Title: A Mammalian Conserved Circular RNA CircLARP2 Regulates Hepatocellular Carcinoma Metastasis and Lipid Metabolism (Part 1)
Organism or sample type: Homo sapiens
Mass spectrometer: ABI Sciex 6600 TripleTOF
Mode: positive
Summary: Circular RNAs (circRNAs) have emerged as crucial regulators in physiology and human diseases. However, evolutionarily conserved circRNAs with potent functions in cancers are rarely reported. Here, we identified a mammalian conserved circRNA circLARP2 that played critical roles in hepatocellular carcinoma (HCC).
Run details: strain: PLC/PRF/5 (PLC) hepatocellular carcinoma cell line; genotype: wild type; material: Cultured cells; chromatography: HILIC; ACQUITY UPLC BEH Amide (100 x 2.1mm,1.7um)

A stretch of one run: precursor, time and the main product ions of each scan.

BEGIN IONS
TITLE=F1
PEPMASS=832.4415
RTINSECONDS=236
355.070 50
810.384 25
810.436 50
810.488 50
832.450 100
END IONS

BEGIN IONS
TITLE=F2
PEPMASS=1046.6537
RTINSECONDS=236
1046.556 13
1046.624 100
1046.656 82
1046.701 51
1046.769 13
END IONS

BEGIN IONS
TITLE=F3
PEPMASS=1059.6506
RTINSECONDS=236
1046.596 9
1046.687 17
1046.724 9
1059.652 100
END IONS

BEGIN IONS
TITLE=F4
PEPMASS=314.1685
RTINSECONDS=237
70.060 33
70.068 67
93.068 33
111.051 33
137.038 33
137.051 100
255.080 33
END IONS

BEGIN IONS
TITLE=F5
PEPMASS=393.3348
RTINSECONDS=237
70.063 100
86.093 50
120.080 100
120.086 50
229.121 50
280.123 50
287.149 50
304.172 50
309.180 50
END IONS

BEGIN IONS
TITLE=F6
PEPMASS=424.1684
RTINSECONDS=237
89.059 37
239.153 19
424.162 100
END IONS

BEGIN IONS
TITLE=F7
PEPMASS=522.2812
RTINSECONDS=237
67.052 25
88.037 25
106.052 25
155.000 25
246.140 25
263.233 50
265.275 25
267.084 50
337.244 25
337.264 100
337.282 50
350.259 25
END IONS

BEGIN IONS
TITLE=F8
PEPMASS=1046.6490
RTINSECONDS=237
1046.556 7
1046.666 100
1046.734 13
END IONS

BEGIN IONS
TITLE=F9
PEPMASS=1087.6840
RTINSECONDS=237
1046.579 4
1046.638 8
1051.946 4
1087.689 100
END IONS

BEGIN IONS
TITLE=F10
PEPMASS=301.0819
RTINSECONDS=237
57.027 25
70.059 50
70.066 100
84.053 100
96.054 25
97.071 25
98.054 100
98.066 50
124.084 50
136.056 25
136.089 75
141.118 25
151.102 50
166.092 50
169.096 50
169.107 50
170.047 50
181.110 25
256.112 25
END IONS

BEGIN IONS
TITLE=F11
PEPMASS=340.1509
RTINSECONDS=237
69.072 50
81.063 50
84.907 50
96.087 50
100.020 100
111.078 50
128.030 50
136.058 50
146.022 100
END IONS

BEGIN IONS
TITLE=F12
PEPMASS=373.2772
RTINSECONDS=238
72.077 25
73.044 25
84.075 25
86.093 50
129.107 100
143.106 25
146.121 25
147.072 50
355.060 25
END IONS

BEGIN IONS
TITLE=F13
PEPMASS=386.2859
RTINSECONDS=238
84.040 100
END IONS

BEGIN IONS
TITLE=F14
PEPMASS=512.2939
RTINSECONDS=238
88.030 33
133.081 33
256.103 33
257.107 67
327.267 33
327.288 100
340.293 33
END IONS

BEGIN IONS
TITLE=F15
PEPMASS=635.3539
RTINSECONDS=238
155.016 100
319.283 50
393.331 50
END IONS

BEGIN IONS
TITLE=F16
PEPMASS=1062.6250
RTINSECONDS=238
1062.454 4
1062.551 11
1062.629 100
END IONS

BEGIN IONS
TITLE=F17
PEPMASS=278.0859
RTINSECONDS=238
40.963 100
46.066 50
86.057 50
235.064 50
235.081 50
278.085 100
END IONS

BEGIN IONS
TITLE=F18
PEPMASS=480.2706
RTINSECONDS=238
155.008 100
END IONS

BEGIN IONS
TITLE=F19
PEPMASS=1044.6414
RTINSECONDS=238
1044.388 7
1044.497 7
1044.561 15
1044.656 100
1044.770 15
END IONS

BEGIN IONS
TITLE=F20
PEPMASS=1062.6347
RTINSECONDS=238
1044.588 2
1044.666 2
1059.332 2
1062.632 100
END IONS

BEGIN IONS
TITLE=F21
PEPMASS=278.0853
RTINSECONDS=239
40.957 100
98.050 50
135.117 50
197.077 50
235.079 50
END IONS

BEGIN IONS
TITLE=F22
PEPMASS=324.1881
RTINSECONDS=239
86.902 33
102.054 33
104.050 67
110.070 33
124.078 33
133.029 33
150.059 67
211.085 67
211.100 100
211.116 33
END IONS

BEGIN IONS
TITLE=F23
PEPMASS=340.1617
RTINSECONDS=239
84.908 100
100.016 100
146.032 100
END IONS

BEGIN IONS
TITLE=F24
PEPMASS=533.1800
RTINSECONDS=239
278.090 100
END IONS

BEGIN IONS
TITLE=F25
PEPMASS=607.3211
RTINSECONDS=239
81.069 26
83.086 26
98.980 13
98.988 13
109.104 40
155.010 53
189.163 13
243.037 13
271.236 13
273.253 53
289.253 13
291.257 26
291.269 53
291.286 13
317.052 40
317.072 40
348.193 13
364.181 13
364.288 13
365.295 100
365.316 97
453.294 26
453.318 13
589.305 26
589.322 40
END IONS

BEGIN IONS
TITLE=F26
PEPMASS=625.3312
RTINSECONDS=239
57.031 4
155.008 13
179.171 4
184.072 22
261.033 4
273.232 4
273.258 9
289.258 4
291.264 9
291.281 4
317.055 4
317.065 9
317.082 4
334.046 4
335.074 9
363.307 4
364.307 9
365.300 100
366.300 4
415.255 9
453.330 4
454.321 4
589.292 4
625.323 9
END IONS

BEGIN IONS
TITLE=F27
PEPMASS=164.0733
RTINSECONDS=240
76.021 100
109.074 100
118.048 100
119.058 100
136.061 100
END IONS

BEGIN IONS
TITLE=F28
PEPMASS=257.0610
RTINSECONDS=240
40.960 50
56.057 25
70.035 25
72.041 25
83.045 25
84.044 25
84.055 75
86.032 25
87.027 25
109.107 25
110.055 25
111.033 25
112.053 75
112.107 25
113.040 25
114.040 25
137.046 50
138.030 50
138.043 25
143.076 25
156.037 25
157.039 25
157.059 50
170.090 25
171.095 25
181.046 50
189.109 100
214.087 50
END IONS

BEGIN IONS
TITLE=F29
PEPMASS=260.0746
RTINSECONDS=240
85.028 50
110.060 25
201.072 25
216.053 75
216.071 75
260.071 100
END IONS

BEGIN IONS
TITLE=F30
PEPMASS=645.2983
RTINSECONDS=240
129.067 3
265.005 6
283.004 6
283.026 6
286.992 6
293.227 3
311.229 3
363.294 6
368.325 6
385.241 3
385.269 13
385.282 3
463.766 3
465.229 20
627.325 10
645.289 100
END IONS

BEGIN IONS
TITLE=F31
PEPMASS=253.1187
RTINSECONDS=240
55.053 16
74.006 16
103.047 16
117.031 16
120.083 100
130.051 16
131.987 16
163.039 16
END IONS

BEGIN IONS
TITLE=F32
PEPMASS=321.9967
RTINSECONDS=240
84.910 100
104.055 16
129.109 8
END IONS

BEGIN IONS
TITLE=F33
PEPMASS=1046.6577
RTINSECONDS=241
610.371 7
1046.656 100
END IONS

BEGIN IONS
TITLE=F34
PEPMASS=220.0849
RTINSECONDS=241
61.006 4
81.043 4
84.042 13
88.035 4
117.053 4
130.065 70
131.053 4
132.041 4
132.075 4
133.073 4
134.050 4
140.040 4
145.066 9
145.078 38
146.080 9
156.062 9
157.076 100
158.060 4
159.083 4
159.101 4
161.042 4
167.066 18
174.106 18
177.069 13
178.071 9
185.073 31
203.078 18
203.090 13
END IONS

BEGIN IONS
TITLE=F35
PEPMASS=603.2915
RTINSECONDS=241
81.068 10
98.979 10
119.080 19
121.098 10
133.105 19
145.100 10
149.088 10
155.005 73
163.155 10
171.110 10
173.012 10
175.152 19
177.164 19
203.176 29
269.231 95
287.233 93
317.057 39
341.305 39
341.330 29
342.310 39
343.288 19
343.306 73
361.245 19
361.280 100
361.293 19
441.211 19
441.232 29
603.299 60
END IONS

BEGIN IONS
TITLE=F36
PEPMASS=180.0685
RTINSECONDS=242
45.030 33
59.049 33
62.987 33
73.011 67
79.050 33
91.020 100
106.066 67
116.030 33
116.039 67
120.078 33
121.083 67
121.089 33
134.059 33
134.094 33
135.102 100
152.069 67
162.089 33
165.071 33
END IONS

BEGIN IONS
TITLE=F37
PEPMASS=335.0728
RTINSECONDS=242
80.972 7
81.037 15
85.029 15
98.986 100
109.030 30
114.066 7
163.060 15
172.082 7
173.016 7
261.038 15
END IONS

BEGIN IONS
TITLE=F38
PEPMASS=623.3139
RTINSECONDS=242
95.082 2
176.994 2
184.068 2
203.054 4
265.003 4
271.225 2
283.028 15
341.310 12
357.051 4
361.275 2
363.280 4
363.302 6
381.274 2
443.244 30
461.242 2
565.301 2
605.285 6
605.320 6
623.305 100
END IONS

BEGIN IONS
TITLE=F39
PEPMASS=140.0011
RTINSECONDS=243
54.987 100
98.976 100
END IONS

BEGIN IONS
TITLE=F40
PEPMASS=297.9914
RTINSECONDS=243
61.009 12
76.074 6
116.049 6
136.064 100
149.021 6
END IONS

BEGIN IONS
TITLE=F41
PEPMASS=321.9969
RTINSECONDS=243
84.915 100
129.099 14
END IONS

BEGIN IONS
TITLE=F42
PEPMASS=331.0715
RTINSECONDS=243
98.986 100
END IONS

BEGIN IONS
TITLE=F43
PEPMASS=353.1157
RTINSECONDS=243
70.068 67
114.033 33
128.051 100
136.082 33
160.031 33
160.045 67
174.047 67
174.064 100
263.117 33
END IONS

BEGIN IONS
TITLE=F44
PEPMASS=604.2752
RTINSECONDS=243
155.000 4
155.012 11
287.235 4
288.231 4
327.295 11
342.284 4
362.277 4
415.307 4
459.307 4
491.186 11
551.286 8
551.323 8
586.260 4
604.283 100
END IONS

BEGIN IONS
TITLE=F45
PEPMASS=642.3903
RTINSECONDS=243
112.889 3
285.183 3
454.270 3
612.247 3
639.281 6
639.295 3
639.316 3
642.386 100
END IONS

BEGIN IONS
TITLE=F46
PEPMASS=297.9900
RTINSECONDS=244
136.061 100
193.114 20
END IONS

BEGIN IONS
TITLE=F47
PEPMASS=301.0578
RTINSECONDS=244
55.015 33
70.063 100
84.051 100
98.054 33
98.064 67
124.079 33
136.080 33
152.083 67
166.098 33
169.099 67
END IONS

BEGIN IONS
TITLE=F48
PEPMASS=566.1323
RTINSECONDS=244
112.892 25
136.077 75
199.178 25
245.184 75
245.197 50
249.143 25
251.090 25
277.137 25
277.160 25
304.106 25
304.131 75
304.150 25
322.132 100
342.305 25
342.320 25
345.069 25
347.087 50
391.055 25
408.218 25
435.228 75
END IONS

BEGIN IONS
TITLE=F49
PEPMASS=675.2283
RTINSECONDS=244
318.939 13
318.954 7
495.159 23
637.268 7
637.317 3
675.235 100
END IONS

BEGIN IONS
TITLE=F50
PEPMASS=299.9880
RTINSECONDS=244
68.011 100
END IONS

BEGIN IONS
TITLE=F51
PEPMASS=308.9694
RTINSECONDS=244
112.895 100
170.060 50
188.061 50
END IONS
